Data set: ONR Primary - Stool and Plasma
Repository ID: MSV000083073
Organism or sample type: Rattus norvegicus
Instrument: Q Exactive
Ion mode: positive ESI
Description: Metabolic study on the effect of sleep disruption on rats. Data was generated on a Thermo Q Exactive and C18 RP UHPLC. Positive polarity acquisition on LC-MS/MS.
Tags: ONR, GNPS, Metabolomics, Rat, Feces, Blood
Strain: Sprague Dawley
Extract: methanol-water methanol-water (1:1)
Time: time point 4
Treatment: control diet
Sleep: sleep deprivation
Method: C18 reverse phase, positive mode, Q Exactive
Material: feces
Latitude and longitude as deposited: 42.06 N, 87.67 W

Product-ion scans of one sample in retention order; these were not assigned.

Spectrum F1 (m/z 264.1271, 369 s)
#peak_mz	relative abundance
259.122	79
248.126	6
241.111	100
209.768	6
154.065	8
85.871	6
83.059	5
81.070	8
56.966	15

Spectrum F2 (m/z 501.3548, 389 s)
#peak_mz	relative abundance
501.355	100
155.075	5
102.963	6

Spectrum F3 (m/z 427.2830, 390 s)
#peak_mz	relative abundance
427.280	100
189.164	16
175.148	14
161.132	18
149.096	23
147.117	15
135.117	26
133.101	15
121.101	16
119.086	17
109.101	22
107.086	15
95.086	33
81.070	19

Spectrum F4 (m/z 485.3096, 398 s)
#peak_mz	relative abundance
485.305	100
372.890	4
152.050	3
99.066	3

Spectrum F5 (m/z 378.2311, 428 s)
#peak_mz	relative abundance
373.226	22
356.217	11
355.215	100
337.205	42
233.081	4

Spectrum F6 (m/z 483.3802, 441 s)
#peak_mz	relative abundance
483.382	100
331.260	14
329.199	4
313.250	14
311.189	6
242.809	3
240.031	3
193.120	16
111.047	2
99.004	3

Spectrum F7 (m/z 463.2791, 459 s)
#peak_mz	relative abundance
463.278	100
390.916	5
299.196	26
102.885	4
52.906	4

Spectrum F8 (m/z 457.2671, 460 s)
#peak_mz	relative abundance
457.270	51
165.091	100
97.102	38
95.086	34
90.971	26
78.063	28
71.050	29

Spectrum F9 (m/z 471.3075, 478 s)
#peak_mz	relative abundance
471.307	100
65.057	8
58.969	7
54.962	6
54.001	5

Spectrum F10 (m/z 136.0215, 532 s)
#peak_mz	relative abundance
136.022	100
109.076	10
107.086	5
95.061	7
66.064	3

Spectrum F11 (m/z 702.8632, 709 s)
#peak_mz	relative abundance
362.927	10
226.951	100
184.075	4
158.964	52
154.137	4
113.007	3
90.977	48
71.021	3

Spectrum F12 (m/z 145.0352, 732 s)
#peak_mz	relative abundance
145.035	5
140.029	1
123.023	1
122.019	100
121.966	13
120.981	2
104.009	2
103.956	1
102.971	4
97.008	9
84.960	14
78.998	1
62.930	2
